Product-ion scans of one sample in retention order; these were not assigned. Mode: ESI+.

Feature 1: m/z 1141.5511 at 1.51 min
LARGE (>30%): m/z 1141.549 / 1113.555
MEDIUM (5-30%): m/z 1114.566 / 349.179 / 765.378 / 1115.556 / 793.376 / 1044.502 / 295.162 / 1016.493 / 668.323
SMALL (<5%): m/z 766.380 / 696.305 / 794.372 / 669.313 / 920.472 / 622.032 / 663.313 / 252.118 / 1046.526

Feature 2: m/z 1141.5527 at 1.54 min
LARGE (>30%): m/z 1141.549 / 1113.563
MEDIUM (5-30%): m/z 1114.549 / 793.374 / 349.177 / 1115.579 / 765.376 / 890.422 / 794.370 / 1016.508 / 1045.496 / 696.322
SMALL (<5%): m/z 1017.509 / 212.123 / 663.319 / 947.453 / 1044.478 / 795.396 / 622.022

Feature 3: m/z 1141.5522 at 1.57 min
LARGE (>30%): m/z 1141.552 / 1113.565
MEDIUM (5-30%): m/z 1114.561 / 349.180 / 793.372 / 765.378 / 890.428 / 1115.570 / 321.183 / 668.323 / 622.031
SMALL (<5%): m/z 1044.507 / 947.457 / 1016.499 / 195.092 / 644.014

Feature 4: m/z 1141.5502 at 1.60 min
LARGE (>30%): m/z 1141.550
MEDIUM (5-30%): m/z 1113.552 / 1114.556 / 793.370 / 1115.573 / 765.380 / 349.177 / 668.314 / 890.418 / 1017.513 / 622.034 / 597.284

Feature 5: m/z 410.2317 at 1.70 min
LARGE (>30%): m/z 348.228
MEDIUM (5-30%): m/z 349.231 / 166.048 / 111.995 / 126.013 / 95.055 / 366.238 / 125.016 / 152.031 / 168.067
SMALL (<5%): m/z 154.048 / 278.183 / 121.075 / 350.226 / 140.030 / 109.074 / 161.112 / 105.041 / 236.134 / 81.038 / 330.224

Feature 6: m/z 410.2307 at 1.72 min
LARGE (>30%): m/z 348.228
MEDIUM (5-30%): m/z 349.230 / 111.994 / 166.048 / 140.029 / 126.013 / 366.239 / 350.226 / 121.075 / 152.031
SMALL (<5%): m/z 107.057 / 81.038 / 109.073 / 95.057 / 167.052 / 125.017 / 194.081 / 154.047 / 168.067 / 222.115

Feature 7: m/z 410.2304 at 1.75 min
LARGE (>30%): m/z 348.227
MEDIUM (5-30%): m/z 349.230 / 166.048 / 111.994 / 140.030 / 126.012 / 366.238 / 152.031 / 154.046 / 121.076 / 350.228 / 107.057 / 95.057
SMALL (<5%): m/z 125.016 / 278.181 / 137.020 / 222.114 / 194.082 / 133.076 / 109.073 / 236.132 / 93.041

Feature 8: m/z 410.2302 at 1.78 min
LARGE (>30%): m/z 348.227
MEDIUM (5-30%): m/z 349.231 / 166.048 / 111.995 / 126.011 / 140.029 / 366.241 / 154.046 / 350.227 / 121.076 / 152.031 / 99.992
SMALL (<5%): m/z 107.059 / 123.091 / 95.056 / 196.096 / 125.017 / 93.041 / 109.073 / 110.998

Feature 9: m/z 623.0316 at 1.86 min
LARGE (>30%): m/z 623.031 / 540.004 / 477.986
MEDIUM (5-30%): m/z 558.015 / 393.964 / 475.989 / 455.983 / 413.972 / 415.967 / 331.944 / 541.007 / 351.952 / 289.931 / 457.978
SMALL (<5%): m/z 353.947 / 290.916 / 478.984 / 269.924

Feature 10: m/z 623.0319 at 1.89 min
LARGE (>30%): m/z 623.032 / 540.004 / 477.986
MEDIUM (5-30%): m/z 558.016 / 393.965 / 475.991 / 455.984 / 415.967 / 413.972 / 331.945 / 541.007 / 351.952 / 457.978 / 289.933
SMALL (<5%): m/z 290.917 / 269.925 / 353.948 / 287.936 / 125.966 / 329.950 / 373.958 / 311.937

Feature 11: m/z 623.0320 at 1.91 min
LARGE (>30%): m/z 623.031 / 540.005 / 477.986
MEDIUM (5-30%): m/z 558.016 / 393.964 / 475.990 / 455.983 / 413.971 / 415.967 / 331.945 / 541.006 / 351.952 / 289.933 / 457.978
SMALL (<5%): m/z 290.917 / 353.948 / 478.987 / 395.960 / 373.958 / 291.927 / 287.937 / 333.941

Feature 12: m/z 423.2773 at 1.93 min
LARGE (>30%): m/z 423.276 / 323.222 / 348.227
MEDIUM (5-30%): m/z 324.224 / 349.231 / 159.094 / 143.063 / 166.046
SMALL (<5%): m/z 140.030 / 325.226 / 350.235 / 145.078 / 107.059 / 147.094 / 168.079 / 173.112 / 93.039 / 196.112 / 119.062 / 177.146 / 95.057 / 111.995

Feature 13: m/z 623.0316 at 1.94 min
LARGE (>30%): m/z 623.032 / 540.004 / 477.986
MEDIUM (5-30%): m/z 558.015 / 393.965 / 475.991 / 455.983 / 413.972 / 415.967 / 331.944 / 541.006 / 351.952 / 289.932 / 457.979
SMALL (<5%): m/z 353.948 / 329.948 / 395.961 / 269.926 / 333.940 / 373.957 / 559.016 / 287.936

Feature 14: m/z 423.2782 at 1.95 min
LARGE (>30%): m/z 423.278 / 323.222 / 348.227
MEDIUM (5-30%): m/z 324.220 / 114.101 / 349.227 / 157.077
SMALL (<5%): m/z 171.094 / 95.058 / 126.013 / 175.090 / 199.135 / 186.984 / 194.084 / 163.088 / 135.092

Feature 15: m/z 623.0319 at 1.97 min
LARGE (>30%): m/z 623.031 / 540.005 / 477.986
MEDIUM (5-30%): m/z 558.015 / 393.965 / 475.991 / 455.983 / 413.972 / 415.967 / 541.006 / 331.945 / 351.952 / 289.932 / 457.981
SMALL (<5%): m/z 353.948 / 478.986 / 290.917 / 395.960 / 291.928 / 373.957 / 333.940 / 269.925

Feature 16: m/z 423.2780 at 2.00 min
LARGE (>30%): m/z 423.276 / 323.221 / 348.226
MEDIUM (5-30%): m/z 324.225 / 349.230 / 111.994 / 114.099 / 159.097 / 121.075 / 145.077 / 175.127
SMALL (<5%): m/z 135.092 / 241.142

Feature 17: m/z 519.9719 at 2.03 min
LARGE (>30%): m/z 388.057 / 426.035 / 424.037 / 390.055 / 181.078 / 483.996 / 195.041
MEDIUM (5-30%): m/z 448.017 / 446.020 / 481.995 / 255.076 / 148.029 / 165.997 / 519.975 / 485.986 / 425.041 / 428.028 / 328.025 / 517.977 / 236.070 / 389.060 / 97.976

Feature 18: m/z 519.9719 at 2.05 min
LARGE (>30%): m/z 388.059 / 424.034 / 390.056 / 426.035 / 181.078 / 483.994 / 446.018 / 481.999 / 195.040 / 519.972
MEDIUM (5-30%): m/z 448.019 / 148.029 / 255.078 / 290.045 / 428.033 / 485.995 / 97.977 / 517.972 / 165.997 / 112.049 / 389.059 / 325.016

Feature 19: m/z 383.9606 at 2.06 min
LARGE (>30%): m/z 201.978 / 203.974 / 165.998
MEDIUM (5-30%): m/z 167.996 / 130.016 / 205.971 / 88.985 / 132.015 / 152.965 / 131.024 / 105.042

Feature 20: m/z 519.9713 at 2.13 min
LARGE (>30%): m/z 388.057 / 390.054 / 426.033 / 181.079 / 424.035 / 483.995 / 195.041
MEDIUM (5-30%): m/z 481.997 / 446.015 / 519.968 / 165.999 / 167.995 / 428.032 / 448.014 / 278.080 / 148.028 / 391.060 / 203.976 / 485.991 / 425.038 / 517.980 / 97.976

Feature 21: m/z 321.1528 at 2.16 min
LARGE (>30%): m/z 107.021 / 187.093
MEDIUM (5-30%): m/z 173.077 / 145.042 / 133.041 / 147.059 / 159.058 / 100.987 / 227.129 / 185.075 / 188.097
SMALL (<5%): m/z 157.045 / 108.024 / 119.060 / 161.075 / 199.094 / 105.042

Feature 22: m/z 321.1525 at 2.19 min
LARGE (>30%): m/z 107.022 / 187.093
MEDIUM (5-30%): m/z 145.041 / 173.076 / 147.056 / 133.040 / 159.060 / 100.987 / 108.024 / 131.061
SMALL (<5%): m/z 105.042 / 148.061 / 93.040 / 158.052 / 188.096 / 185.079 / 133.077 / 146.041 / 174.077 / 132.029 / 117.043

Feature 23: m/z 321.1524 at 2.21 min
LARGE (>30%): m/z 107.021 / 187.093 / 145.041 / 147.059
MEDIUM (5-30%): m/z 133.041 / 159.061 / 173.077 / 188.098 / 157.043 / 185.076 / 91.025 / 117.042 / 186.085 / 144.035 / 119.061
SMALL (<5%): m/z 100.986 / 128.038 / 147.092 / 105.041 / 108.025 / 131.061 / 201.110

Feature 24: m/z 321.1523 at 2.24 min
LARGE (>30%): m/z 107.021 / 187.093 / 145.043 / 173.076
MEDIUM (5-30%): m/z 147.057 / 159.058 / 133.042 / 188.096 / 100.987 / 185.077 / 227.125 / 119.058 / 132.033 / 108.021 / 171.062 / 157.043
SMALL (<5%): m/z 105.041 / 143.061 / 159.096 / 93.041 / 163.053 / 175.054

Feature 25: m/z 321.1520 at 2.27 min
LARGE (>30%): m/z 107.022 / 187.094 / 173.077
MEDIUM (5-30%): m/z 145.042 / 147.058 / 133.040 / 159.059 / 119.061 / 100.986 / 185.077 / 108.026 / 146.049 / 227.129
SMALL (<5%): m/z 155.038 / 161.073 / 102.985 / 145.076 / 65.004 / 133.076 / 131.058 / 135.093 / 186.079

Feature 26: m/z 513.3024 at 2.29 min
LARGE (>30%): m/z 513.300
SMALL (<5%): m/z 137.073

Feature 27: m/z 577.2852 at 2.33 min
LARGE (>30%): m/z 134.072 / 260.115 / 99.015
MEDIUM (5-30%): m/z 232.119 / 261.118 / 135.075 / 233.121
SMALL (<5%): m/z 262.121

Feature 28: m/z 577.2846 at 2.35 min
LARGE (>30%): m/z 134.072 / 260.114 / 99.015
MEDIUM (5-30%): m/z 261.119 / 232.118 / 135.075 / 100.018 / 233.123 / 327.154
SMALL (<5%): m/z 301.080 / 318.159

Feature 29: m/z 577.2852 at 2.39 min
LARGE (>30%): m/z 260.116 / 134.073 / 99.015
MEDIUM (5-30%): m/z 261.118 / 135.076 / 232.120 / 219.001 / 311.186
SMALL (<5%): m/z 164.899

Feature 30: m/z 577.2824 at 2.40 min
LARGE (>30%): m/z 134.073 / 260.115 / 99.015
MEDIUM (5-30%): m/z 232.118 / 261.120 / 135.078
SMALL (<5%): m/z 309.132

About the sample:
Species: Moorena bouillonii
Instrument: impact HD
Sample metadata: extract: dichloromethane-methanol (2:1); setting: Solomon Islands; material: cyanobacterial biomass; shrimp association: nonshrimp
Study: Moorena bouillonii extracts
Keywords: Cyanobacterium, Moorena bouillonii
MassIVE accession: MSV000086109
